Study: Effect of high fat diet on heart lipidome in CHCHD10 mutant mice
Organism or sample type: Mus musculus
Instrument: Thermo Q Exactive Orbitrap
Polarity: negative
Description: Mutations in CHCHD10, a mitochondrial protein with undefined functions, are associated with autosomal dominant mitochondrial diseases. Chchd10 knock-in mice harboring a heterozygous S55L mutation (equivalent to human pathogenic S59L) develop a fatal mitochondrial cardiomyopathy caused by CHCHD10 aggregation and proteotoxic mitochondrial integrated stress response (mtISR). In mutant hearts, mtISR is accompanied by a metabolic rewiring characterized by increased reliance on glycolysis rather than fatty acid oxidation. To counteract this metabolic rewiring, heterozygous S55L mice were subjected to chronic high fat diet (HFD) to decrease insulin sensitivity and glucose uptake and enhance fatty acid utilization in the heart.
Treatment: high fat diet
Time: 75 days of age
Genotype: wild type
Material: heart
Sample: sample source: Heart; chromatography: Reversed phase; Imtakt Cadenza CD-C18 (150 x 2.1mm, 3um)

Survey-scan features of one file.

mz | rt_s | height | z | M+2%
598.2531 | 396 | 1.7e5 | 1 | -
1078.6171 | 396 | 1.7e5 | - | -
1107.6471 | 396 | 1.4e5 | 1 | -
683.2825 | 396 | 1.3e5 | - | -
1085.6641 | 396 | 1.0e5 | 1 | -
682.2560 | 396 | 9.7e4 | - | -
631.2605 | 396 | 7.3e4 | - | -
1116.5742 | 396 | 7.1e4 | 1 | -
630.2417 | 396 | 6.6e4 | - | -
248.9218 | 396 | 6.1e4 | - | -
362.8754 | 396 | 5.9e4 | - | -
592.3243 | 397 | 3.9e5 | 1 | -
464.3147 | 397 | 3.5e5 | 1 | -
1100.6034 | 397 | 2.9e5 | 1 | -
594.3437 | 397 | 2.3e5 | 1 | -
729.2786 | 397 | 1.7e5 | - | -
514.3065 | 397 | 1.1e5 | - | -
691.3772 | 397 | 9.8e4 | - | -
685.3023 | 397 | 9.5e4 | - | -
1094.6532 | 397 | 7.7e4 | - | -
437.2460 | 397 | 7.4e4 | - | -
1168.5906 | 397 | 7.0e4 | - | -
608.2968 | 397 | 6.5e4 | - | -
767.2322 | 397 | 6.1e4 | - | -
666.2407 | 397 | 5.8e4 | - | -
942.1038 | 397 | 5.6e4 | - | -
697.2905 | 397 | 5.2e4 | - | -
1199.6482 | 398 | 2.5e5 | 1 | 15
758.4240 | 398 | 1.7e5 | 1 | -
698.2390 | 398 | 1.2e5 | 1 | -
1221.6297 | 398 | 1.0e5 | 1 | -
580.3617 | 398 | 9.8e4 | - | -
576.3081 | 398 | 8.9e4 | - | -
731.4035 | 398 | 8.8e4 | - | -
660.3120 | 398 | 7.9e4 | - | -
701.2457 | 398 | 5.3e4 | - | -
695.4282 | 399 | 3.9e5 | 1 | 9
645.3351 | 399 | 3.4e5 | 1 | -
735.2957 | 399 | 3.0e5 | 1 | -
719.2798 | 399 | 1.6e5 | - | -
803.2836 | 399 | 1.1e5 | - | -
657.2801 | 399 | 1.1e5 | 1 | 36
751.2690 | 399 | 9.6e4 | - | -
797.2661 | 399 | 8.1e4 | - | -
752.2860 | 399 | 7.9e4 | - | -
697.3569 | 399 | 7.2e4 | 1 | -
684.2991 | 400 | 3.5e5 | - | -
511.3045 | 400 | 1.4e5 | 1 | -
681.2969 | 401 | 3.5e5 | 1 | -
557.3630 | 401 | 2.4e5 | 1 | -
595.3195 | 401 | 1.6e5 | 1 | -
671.2682 | 403 | 2.0e5 | 1 | 32
459.2944 | 403 | 1.1e5 | 1 | -
475.2465 | 405 | 7.0e4 | 1 | -
537.3205 | 405 | 5.6e4 | - | -
550.3521 | 406 | 5.8e5 | 1 | 6
548.3021 | 406 | 4.0e5 | 1 | -
521.2832 | 406 | 1.1e5 | 1 | 45
618.3402 | 406 | 6.2e4 | 1 | -
504.3102 | 407 | 5.4e5 | 1 | -
621.3354 | 407 | 5.4e5 | 1 | 12
571.3372 | 407 | 6.8e4 | 1 | -
572.2976 | 407 | 5.8e4 | 1 | -
494.3260 | 407 | 5.3e4 | - | -
466.2942 | 410 | 5.3e4 | - | -
620.3592 | 411 | 2.9e5 | 1 | 7
593.3411 | 411 | 1.0e5 | - | -
580.3624 | 413 | 1.0e5 | 1 | -
521.2616 | 415 | 5.6e5 | 1 | 4
572.2589 | 415 | 4.2e5 | 1 | 6
873.5751 | 415 | 3.9e5 | 1 | 15
552.3678 | 415 | 3.9e5 | 1 | 6
895.5572 | 415 | 2.8e5 | 1 | 11
534.2612 | 415 | 2.6e5 | 1 | -
556.2433 | 415 | 2.1e5 | 1 | -
520.2453 | 415 | 1.7e5 | - | -
566.2418 | 415 | 1.7e5 | 1 | -
494.2424 | 415 | 1.5e5 | 1 | 37
640.2469 | 415 | 1.3e5 | 1 | -
589.2509 | 415 | 1.1e5 | 1 | -
948.5956 | 415 | 9.9e4 | 1 | -
588.2329 | 415 | 9.5e4 | - | -
970.5779 | 415 | 8.7e4 | 1 | -
577.2123 | 415 | 8.4e4 | 1 | -
647.2801 | 415 | 8.1e4 | - | -
963.5441 | 415 | 7.4e4 | - | -
562.2302 | 415 | 7.0e4 | - | -
537.2356 | 415 | 6.9e4 | - | -
624.2304 | 415 | 6.2e4 | 1 | -
918.9913 | 415 | 6.1e4 | - | -
694.4304 | 415 | 6.0e4 | - | -
993.5335 | 415 | 5.6e4 | - | -
657.2388 | 415 | 5.5e4 | - | -
508.3047 | 415 | 5.4e4 | - | -
931.6176 | 415 | 5.3e4 | 1 | -
579.2921 | 416 | 2.5e5 | 1 | -
596.2826 | 416 | 1.3e5 | 1 | -
634.2296 | 416 | 1.1e5 | 1 | -
581.2052 | 416 | 5.9e4 | 1 | -
708.2341 | 416 | 5.7e4 | - | -
656.2197 | 416 | 5.6e4 | - | -
956.1209 | 417 | 7.4e4 | 1 | -
647.3514 | 421 | 2.6e5 | 1 | 9
283.2645 | 421 | 1.0e5 | 1 | -
472.3648 | 421 | 6.1e4 | 1 | -
574.3174 | 422 | 3.6e5 | 1 | 5
547.2991 | 422 | 9.8e4 | - | -
466.2942 | 423 | 6.2e5 | 1 | 5
534.2820 | 423 | 7.7e4 | 1 | -
899.5921 | 423 | 5.2e4 | 1 | -
547.2779 | 424 | 3.3e5 | 1 | -
598.2748 | 424 | 2.6e5 | 1 | 6
560.2773 | 424 | 1.5e5 | 1 | -
582.2594 | 424 | 1.3e5 | 1 | -
646.3755 | 424 | 9.9e4 | 1 | -
947.5890 | 424 | 9.9e4 | - | -
438.3011 | 424 | 9.5e4 | 1 | -
925.6076 | 424 | 9.4e4 | 1 | -
546.2612 | 424 | 8.9e4 | - | -
309.2803 | 425 | 1.9e5 | 1 | -
498.3807 | 425 | 1.3e5 | 1 | -
592.2583 | 425 | 9.3e4 | 1 | -
666.2626 | 425 | 9.3e4 | 1 | -
615.2665 | 425 | 8.4e4 | 1 | -
520.2590 | 425 | 7.2e4 | - | -
660.2460 | 425 | 6.0e4 | 1 | -
614.2487 | 425 | 5.7e4 | - | -
271.2283 | 430 | 3.4e5 | 1 | -
620.3353 | 430 | 7.1e4 | - | -
624.3333 | 430 | 6.3e4 | 1 | -
492.3104 | 430 | 5.9e4 | 1 | -
636.3509 | 431 | 3.0e5 | 1 | -
585.3530 | 431 | 1.7e5 | 1 | 7
704.3383 | 431 | 9.4e4 | 1 | -
508.3415 | 431 | 7.4e4 | 1 | -
558.3345 | 431 | 7.3e4 | 1 | 24
653.3427 | 431 | 5.4e4 | 1 | -
464.3168 | 433 | 8.7e4 | 1 | -
550.3180 | 434 | 2.8e5 | 1 | 4
523.2987 | 434 | 1.0e5 | - | -
594.3791 | 436 | 1.7e5 | 1 | 8
437.2684 | 436 | 5.5e4 | 1 | -
327.2909 | 439 | 8.1e4 | 1 | -
516.3910 | 439 | 7.6e4 | 1 | -
626.3492 | 440 | 2.5e5 | 1 | 6
488.3152 | 440 | 6.5e4 | - | -
576.3326 | 445 | 1.5e5 | 1 | -
840.3116 | 445 | 6.8e4 | - | -
626.3204 | 446 | 2.7e5 | 1 | -
720.3111 | 446 | 2.3e5 | - | -
365.2305 | 446 | 1.2e5 | - | -
788.2989 | 446 | 1.2e5 | - | -
382.2213 | 446 | 1.0e5 | - | -
656.3772 | 446 | 8.4e4 | - | -
706.3435 | 446 | 7.6e4 | - | -
1245.6891 | 446 | 7.4e4 | - | -
1312.6687 | 446 | 7.3e4 | - | -
738.2758 | 446 | 7.1e4 | - | -
834.5318 | 446 | 6.7e4 | - | -
669.3143 | 446 | 5.8e4 | - | -
688.3209 | 447 | 2.8e5 | - | -
716.2920 | 447 | 2.8e5 | 1 | -
1466.9719 | 447 | 1.6e5 | - | -
1243.6726 | 447 | 1.2e5 | - | -
450.2997 | 447 | 9.7e4 | - | -
639.3592 | 447 | 8.1e4 | - | -
698.3201 | 448 | 5.8e5 | - | -
652.3236 | 448 | 5.2e5 | - | -
1227.7002 | 448 | 4.2e5 | 1 | 22
1143.6957 | 448 | 3.5e5 | - | -
511.3049 | 448 | 1.9e5 | - | -
612.3883 | 448 | 1.5e5 | - | -
568.7159 | 448 | 1.4e5 | - | -
781.2731 | 448 | 1.2e5 | - | -
820.6078 | 448 | 1.1e5 | - | -
755.2961 | 448 | 1.1e5 | - | -
513.3373 | 448 | 1.1e5 | - | -
1289.6691 | 448 | 1.0e5 | 1 | -
1295.6873 | 448 | 9.2e4 | - | -
1239.6558 | 448 | 5.7e4 | - | -
1108.7157 | 449 | 7.0e5 | 1 | -
1081.6970 | 449 | 3.4e5 | 1 | 51
713.2837 | 449 | 2.7e5 | 1 | -
766.3081 | 449 | 2.0e5 | 1 | -
568.0008 | 449 | 1.7e5 | - | -
1366.9782 | 449 | 1.5e5 | - | -
1190.6437 | 449 | 1.1e5 | 1 | -
1003.6730 | 451 | 4.2e5 | 1 | 14
612.3516 | 451 | 3.6e5 | 1 | -
1175.6868 | 451 | 3.1e5 | 1 | -
283.2640 | 451 | 2.2e5 | 1 | -
293.1759 | 452 | 3.1e5 | 1 | -
667.3758 | 452 | 2.6e5 | 1 | -
561.3339 | 452 | 2.0e5 | - | -
682.3421 | 452 | 1.9e5 | - | -
1221.6821 | 452 | 1.8e5 | 1 | -
271.2279 | 452 | 1.8e5 | 1 | -
709.4410 | 452 | 1.1e5 | - | -
718.2897 | 452 | 1.0e5 | - | -
568.7081 | 452 | 1.0e5 | - | -
647.3737 | 452 | 9.6e4 | - | -
1144.6988 | 453 | 2.4e5 | 1 | -
699.3248 | 453 | 1.8e5 | 1 | -
1149.6848 | 453 | 1.4e5 | 1 | -
1211.6843 | 453 | 1.3e5 | - | -
1258.6300 | 453 | 8.2e4 | - | -
1071.6601 | 453 | 6.9e4 | - | -
613.3924 | 453 | 6.6e4 | - | -
621.3357 | 454 | 7.0e5 | 1 | -
594.3779 | 454 | 5.3e5 | 1 | -
1244.6874 | 454 | 1.4e5 | - | -
693.3911 | 454 | 1.3e5 | - | -
1178.7045 | 454 | 5.9e4 | - | -
1296.6894 | 454 | 5.9e4 | - | -
737.3026 | 454 | 5.8e4 | - | -
653.3419 | 455 | 3.7e5 | 1 | -
772.3242 | 455 | 2.3e5 | 1 | -
506.3246 | 455 | 1.5e5 | 1 | -
689.3238 | 455 | 1.1e5 | - | -
788.2988 | 455 | 9.3e4 | - | -
782.2813 | 455 | 8.0e4 | - | -
840.3115 | 455 | 6.5e4 | - | -
1193.6927 | 455 | 5.4e4 | - | -
694.3076 | 456 | 1.1e5 | 1 | -
628.3170 | 456 | 1.0e5 | 1 | -
756.3082 | 456 | 9.6e4 | 1 | -
834.2952 | 456 | 9.1e4 | - | -
789.3144 | 456 | 7.5e4 | - | -
513.0638 | 458 | 2.1e5 | 1 | -
721.3284 | 458 | 1.6e5 | - | -
715.3380 | 458 | 8.6e4 | 1 | -
671.1013 | 458 | 7.6e4 | - | -
705.3101 | 458 | 7.1e4 | - | -
620.1043 | 459 | 5.1e5 | 1 | 15
603.1141 | 459 | 2.4e5 | 1 | 13
593.0847 | 459 | 1.1e5 | - | -
595.0832 | 459 | 5.2e4 | 1 | -
450.2992 | 460 | 3.4e5 | 1 | -
575.3295 | 462 | 8.1e4 | - | -
1088.6485 | 464 | 7.7e4 | - | -
323.2591 | 465 | 4.4e5 | 1 | -
602.3485 | 465 | 3.1e5 | 1 | -
564.3318 | 465 | 1.0e5 | - | -
752.2583 | 465 | 8.0e4 | - | -
650.2231 | 465 | 8.0e4 | - | -
650.9497 | 465 | 6.2e4 | - | -
1068.5834 | 466 | 2.7e5 | 1 | -
1071.6609 | 466 | 1.8e5 | 1 | -
984.1512 | 466 | 1.6e5 | - | -
693.2200 | 466 | 1.3e5 | - | -
627.2586 | 466 | 9.8e4 | - | -
1485.9927 | 466 | 8.2e4 | - | -
1507.9736 | 466 | 7.8e4 | - | -
828.3566 | 466 | 7.0e4 | - | -
362.8754 | 466 | 6.9e4 | - | -
1083.5338 | 466 | 6.7e4 | - | -
248.9214 | 466 | 6.1e4 | - | -
1128.6680 | 466 | 5.9e4 | - | -
985.6163 | 467 | 5.3e5 | - | -
1052.5991 | 467 | 3.0e5 | - | -
579.2903 | 467 | 2.5e5 | - | -
678.2551 | 467 | 2.5e5 | - | -
827.3729 | 467 | 1.3e5 | - | -
540.2647 | 467 | 1.3e5 | - | -
607.1716 | 467 | 1.2e5 | - | -
822.4270 | 467 | 1.1e5 | - | -
1120.5869 | 467 | 9.4e4 | - | -
1554.8894 | 467 | 9.2e4 | - | -
1114.5701 | 467 | 8.7e4 | - | -
621.2374 | 468 | 6.3e5 | 1 | 20
283.2634 | 468 | 4.3e5 | 1 | -
1014.5383 | 468 | 4.2e5 | 1 | 10
625.2304 | 468 | 3.6e5 | 1 | -
231.9315 | 468 | 3.1e5 | - | -
605.1749 | 468 | 2.0e5 | - | -
543.3048 | 468 | 1.7e5 | - | -
1495.8564 | 468 | 1.7e5 | 1 | 54
564.2869 | 468 | 1.5e5 | - | -
1005.5913 | 468 | 1.2e5 | - | -
544.2800 | 468 | 1.2e5 | - | -
566.2705 | 468 | 6.0e4 | - | -
1025.5983 | 468 | 5.3e4 | - | -
1442.9430 | 469 | 6.9e5 | 1 | 41
1486.9075 | 469 | 3.3e5 | 1 | 32
580.2344 | 469 | 3.2e5 | 1 | 33
1466.9224 | 469 | 3.0e5 | - | -
1045.5789 | 469 | 2.2e5 | - | -
1059.6026 | 469 | 1.9e5 | 1 | -
667.3958 | 469 | 1.9e5 | 1 | -
672.3362 | 469 | 1.8e5 | - | -
1046.5961 | 469 | 1.6e5 | 1 | -
1484.9884 | 469 | 1.5e5 | - | -
570.2788 | 469 | 1.3e5 | - | -
594.2900 | 469 | 1.0e5 | 1 | -
1464.9241 | 470 | 7.1e5 | - | -
1051.5957 | 470 | 6.6e5 | - | -
564.2694 | 470 | 5.0e5 | - | -
999.5824 | 470 | 4.0e5 | 1 | 28
1480.8938 | 470 | 2.4e5 | 1 | -
559.3789 | 470 | 1.7e5 | - | -
1082.5269 | 470 | 1.2e5 | - | -
1502.8747 | 470 | 1.0e5 | - | -
596.2788 | 470 | 7.8e4 | - | -
610.2674 | 472 | 5.6e5 | 1 | -
600.2689 | 472 | 4.1e5 | 1 | -
1081.5860 | 472 | 2.6e5 | 1 | -
581.2610 | 472 | 2.0e5 | - | -
673.3657 | 472 | 1.7e5 | - | -
1103.5656 | 472 | 1.6e5 | - | -
628.2398 | 472 | 1.5e5 | - | -
1113.5656 | 472 | 1.4e5 | - | -
1067.5688 | 472 | 1.3e5 | - | -
480.5811 | 472 | 1.2e5 | - | -
986.6183 | 472 | 1.2e5 | - | -
1135.5553 | 472 | 1.0e5 | 1 | -
987.6422 | 472 | 9.8e4 | 1 | -
636.3132 | 472 | 8.5e4 | - | -
1053.6021 | 472 | 8.3e4 | - | -
694.2253 | 472 | 7.9e4 | - | -
684.2725 | 473 | 2.5e5 | - | -
632.2585 | 473 | 2.1e5 | - | -
421.2725 | 473 | 1.6e5 | - | -
1119.5855 | 473 | 1.5e5 | - | -
1041.5686 | 473 | 1.2e5 | 1 | -
746.2424 | 473 | 1.0e5 | - | -
1063.5560 | 473 | 8.4e4 | - | -
679.2588 | 473 | 7.8e4 | - | -
506.3249 | 474 | 6.1e5 | 1 | -
538.2680 | 474 | 3.8e5 | 1 | -
606.2560 | 474 | 1.1e5 | - | -
473.3070 | 474 | 8.3e4 | 1 | -
700.2462 | 474 | 8.1e4 | - | -
674.2435 | 474 | 6.2e4 | - | -
689.3763 | 474 | 6.1e4 | - | -
514.1663 | 475 | 3.6e5 | 1 | 7
633.2768 | 475 | 2.1e5 | - | -
668.2560 | 475 | 1.4e5 | - | -
236.1054 | 475 | 8.3e4 | - | -
457.1911 | 476 | 1.1e5 | 1 | -
685.2759 | 476 | 7.9e4 | - | -
463.2086 | 476 | 6.7e4 | 1 | -
892.5044 | 476 | 6.0e4 | - | -
586.3558 | 476 | 5.9e4 | - | -
650.2658 | 476 | 5.3e4 | - | -
475.1636 | 477 | 1.1e5 | 1 | 40
446.1321 | 477 | 7.8e4 | 1 | 30
427.1586 | 477 | 7.7e4 | 1 | -
701.2626 | 477 | 7.5e4 | 1 | -
283.2432 | 477 | 7.5e4 | 1 | -
412.2109 | 477 | 7.4e4 | 1 | -
582.1539 | 477 | 7.3e4 | 1 | -
685.2458 | 477 | 7.0e4 | - | -
473.2826 | 477 | 5.4e4 | 1 | -
620.3337 | 477 | 5.3e4 | - | -
411.2100 | 477 | 5.2e4 | - | -
395.2204 | 479 | 6.9e4 | 1 | -
463.2891 | 479 | 6.0e4 | 1 | -
518.1607 | 479 | 5.5e4 | - | -
490.0715 | 480 | 5.5e4 | - | -
582.3780 | 480 | 5.2e4 | - | -
622.3752 | 481 | 1.1e5 | 1 | -
494.3259 | 484 | 1.2e5 | 1 | -
552.3680 | 485 | 4.5e5 | 1 | 6
623.3509 | 485 | 2.4e5 | 1 | 7
717.3547 | 486 | 1.0e5 | 1 | 13
648.3913 | 490 | 1.8e5 | 1 | 7
621.3733 | 490 | 6.1e4 | - | -
576.3333 | 495 | 2.7e5 | 1 | -
549.3165 | 495 | 7.5e4 | 1 | 50
582.3786 | 497 | 2.2e5 | 1 | 6
554.3835 | 498 | 1.4e5 | 1 | 8
743.3703 | 502 | 6.7e4 | 1 | -
675.3822 | 503 | 4.7e5 | 1 | 9
575.3296 | 503 | 4.2e5 | - | -
451.1640 | 503 | 2.8e5 | 1 | 35
585.3580 | 503 | 2.5e5 | 1 | -
539.3530 | 503 | 1.7e5 | 1 | -
929.3607 | 503 | 1.6e5 | 1 | 22
403.1584 | 503 | 1.6e5 | - | -
752.3964 | 503 | 1.3e5 | 1 | -
577.3256 | 503 | 1.3e5 | 1 | -
422.1327 | 503 | 1.1e5 | 1 | 32
508.2133 | 503 | 9.9e4 | 1 | -
265.1480 | 503 | 9.3e4 | - | -
464.0748 | 503 | 9.2e4 | 1 | 87
919.3313 | 503 | 8.8e4 | 1 | 48
690.3966 | 503 | 8.5e4 | 1 | -
474.1038 | 503 | 6.5e4 | - | -
501.1787 | 503 | 5.9e4 | 1 | -
478.1139 | 503 | 5.9e4 | - | -
706.3927 | 503 | 5.6e4 | - | -
475.1151 | 503 | 5.5e4 | - | -
946.3502 | 504 | 4.2e5 | 1 | 24
490.1668 | 504 | 3.7e5 | 1 | 10
709.3992 | 504 | 2.0e5 | 1 | 37
433.1910 | 504 | 1.9e5 | 1 | -
494.1614 | 504 | 1.8e5 | 1 | -
558.1542 | 504 | 1.3e5 | 1 | -
388.2114 | 504 | 9.6e4 | 1 | -
519.1510 | 504 | 9.5e4 | 1 | 39
